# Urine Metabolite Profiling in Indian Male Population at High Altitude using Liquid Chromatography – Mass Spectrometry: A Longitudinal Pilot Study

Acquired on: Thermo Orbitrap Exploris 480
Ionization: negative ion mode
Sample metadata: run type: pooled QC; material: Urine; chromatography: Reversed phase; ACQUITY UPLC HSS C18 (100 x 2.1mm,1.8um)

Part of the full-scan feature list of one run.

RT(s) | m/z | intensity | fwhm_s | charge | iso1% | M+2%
130 | 202.0713 | 1.2e7 | 5 | 1 | 9 | -
130 | 488.1326 | 8.4e6 | 5 | 1 | 21 | -
130 | 214.0172 | 4.6e6 | 5 | - | - | -
130 | 227.9963 | 2.8e6 | 7 | - | - | -
130 | 194.9420 | 2.5e6 | 6 | - | - | -
131 | 119.0347 | 1.6e7 | 28 | - | - | -
131 | 151.0607 | 5.1e6 | 9 | - | - | -
131 | 451.1201 | 3.0e6 | 6 | - | - | -
131 | 262.0745 | 2.2e6 | 9 | - | - | -
131 | 466.0466 | 1.9e6 | 4 | - | - | -
132 | 128.0350 | 1.7e7 | 17 | - | - | -
132 | 203.9964 | 1.1e7 | 6 | 1 | 8 | -
132 | 131.0346 | 5.3e6 | 9 | - | - | -
132 | 307.9893 | 5.0e6 | 8 | - | - | -
132 | 460.9812 | 5.0e6 | 6 | - | - | -
132 | 438.9996 | 4.5e6 | 5 | - | - | -
132 | 112.0514 | 4.1e6 | 60 | - | - | -
132 | 153.0189 | 3.7e6 | 7 | - | - | -
132 | 226.3879 | 3.0e6 | 15 | - | - | -
132 | 232.9752 | 2.8e6 | 6 | - | - | -
132 | 621.0427 | 2.7e6 | 4 | - | - | -
132 | 139.0392 | 2.7e6 | 4 | - | - | -
132 | 217.9884 | 2.7e6 | 5 | - | - | -
133 | 144.0662 | 1.2e7 | 5 | 1 | 9 | -
133 | 200.0557 | 6.4e6 | 11 | 1 | 9 | -
133 | 219.9956 | 6.3e6 | 7 | - | - | -
133 | 142.0506 | 5.5e6 | 26 | - | - | -
133 | 195.8101 | 4.7e6 | 6 | - | - | -
133 | 423.0212 | 2.7e6 | 6 | - | - | -
133 | 460.0338 | 2.4e6 | 6 | - | - | -
133 | 182.0330 | 2.2e6 | 6 | - | - | -
134 | 197.8072 | 5.5e6 | 7 | - | - | -
134 | 290.0693 | 5.4e6 | 8 | 1 | 10 | -
134 | 400.0917 | 5.2e6 | 5 | - | - | -
134 | 534.1266 | 4.8e6 | 5 | 1 | 27 | -
134 | 279.0030 | 4.5e6 | 7 | - | - | -
134 | 222.9908 | 3.8e6 | 8 | - | - | -
134 | 338.9447 | 2.3e6 | 7 | - | - | -
134 | 211.0369 | 2.3e6 | 8 | - | - | -
134 | 199.8042 | 2.2e6 | 8 | - | - | -
135 | 497.1143 | 5.1e6 | 5 | 1 | 17 | -
135 | 227.0222 | 2.2e6 | 7 | - | - | -
136 | 191.0012 | 1.5e7 | 3 | 1 | 13 | 10
136 | 175.0242 | 8.4e6 | 4 | - | - | -
136 | 115.0398 | 6.5e6 | 4 | - | - | -
136 | 568.0721 | 4.8e6 | 4 | 1 | 25 | -
136 | 250.9857 | 2.6e6 | 9 | - | - | -
136 | 477.1231 | 2.4e6 | 6 | - | - | -
136 | 374.0760 | 2.3e6 | 5 | - | - | -
137 | 642.1652 | 1.2e7 | 7 | 1 | 31 | -
137 | 191.0553 | 1.1e7 | 3 | - | - | -
137 | 117.0554 | 1.1e7 | 3 | - | - | -
137 | 542.1969 | 6.0e6 | 5 | 1 | 17 | -
137 | 527.1499 | 4.4e6 | 6 | 1 | 30 | -
137 | 357.0672 | 3.5e6 | 12 | - | - | -
137 | 701.1702 | 2.7e6 | 4 | - | - | -
137 | 325.1064 | 2.2e6 | 6 | - | - | -
137 | 127.0397 | 2.2e6 | 11 | - | - | -
138 | 263.0220 | 1.7e7 | 7 | 1 | 14 | 6
138 | 518.0952 | 4.5e6 | 6 | 1 | 19 | -
138 | 873.1842 | 2.3e6 | 5 | - | - | -
138 | 617.1630 | 1.9e6 | 5 | - | - | -
139 | 576.1007 | 1.0e7 | 7 | 1 | 30 | -
139 | 290.0329 | 4.5e6 | 9 | - | - | -
139 | 590.1164 | 2.1e6 | 5 | - | - | -
140 | 1307.3684 | 6.8e6 | 6 | 1 | 89 | 21
140 | 151.0607 | 4.5e6 | 11 | - | - | -
140 | 252.0537 | 3.4e6 | 6 | - | - | -
140 | 424.0632 | 3.0e6 | 11 | - | - | -
140 | 1471.4191 | 2.1e6 | 5 | - | - | -
140 | 1002.2578 | 1.9e6 | 11 | - | - | -
141 | 1307.8705 | 5.3e6 | 6 | 2 | 115 | -
141 | 751.1474 | 4.4e6 | 11 | 1 | 37 | -
141 | 187.0605 | 4.3e6 | 10 | - | - | -
141 | 101.0606 | 3.2e6 | 8 | - | - | -
141 | 1143.8220 | 3.1e6 | 7 | 2 | 158 | -
141 | 376.0869 | 2.7e6 | 10 | - | - | -
142 | 362.0634 | 3.0e6 | 14 | 1 | 23 | -
142 | 226.3905 | 3.0e6 | 14 | - | - | -
143 | 113.0242 | 1.3e7 | 10 | 1 | 9 | -
143 | 328.0914 | 9.5e6 | 12 | - | - | -
143 | 577.1688 | 4.6e6 | 8 | 1 | 26 | -
143 | 150.0551 | 4.2e6 | 12 | - | - | -
143 | 326.0771 | 4.2e6 | 5 | - | - | -
143 | 326.1035 | 1.9e6 | 12 | - | - | -
144 | 675.1628 | 1.5e7 | 12 | 1 | 30 | 9
144 | 239.0776 | 5.4e6 | 6 | 1 | 16 | -
144 | 275.0543 | 4.0e6 | 6 | - | - | -
145 | 115.0398 | 1.5e7 | 12 | - | - | -
145 | 656.1447 | 7.2e6 | 8 | 1 | 29 | 8
145 | 250.0745 | 4.8e6 | 10 | - | - | -
145 | 691.1371 | 3.2e6 | 11 | 1 | 40 | -
145 | 446.0357 | 2.6e6 | 11 | - | - | -
146 | 128.0350 | 1.3e7 | 4 | - | - | -
146 | 220.9753 | 1.0e7 | 8 | 1 | 7 | -
146 | 319.0595 | 3.1e6 | 10 | - | - | -
146 | 416.0818 | 3.1e6 | 13 | - | - | -
146 | 173.0449 | 2.8e6 | 11 | - | - | -
146 | 329.0945 | 1.9e6 | 11 | - | - | -
147 | 446.1399 | 3.1e6 | 14 | 1 | 23 | -
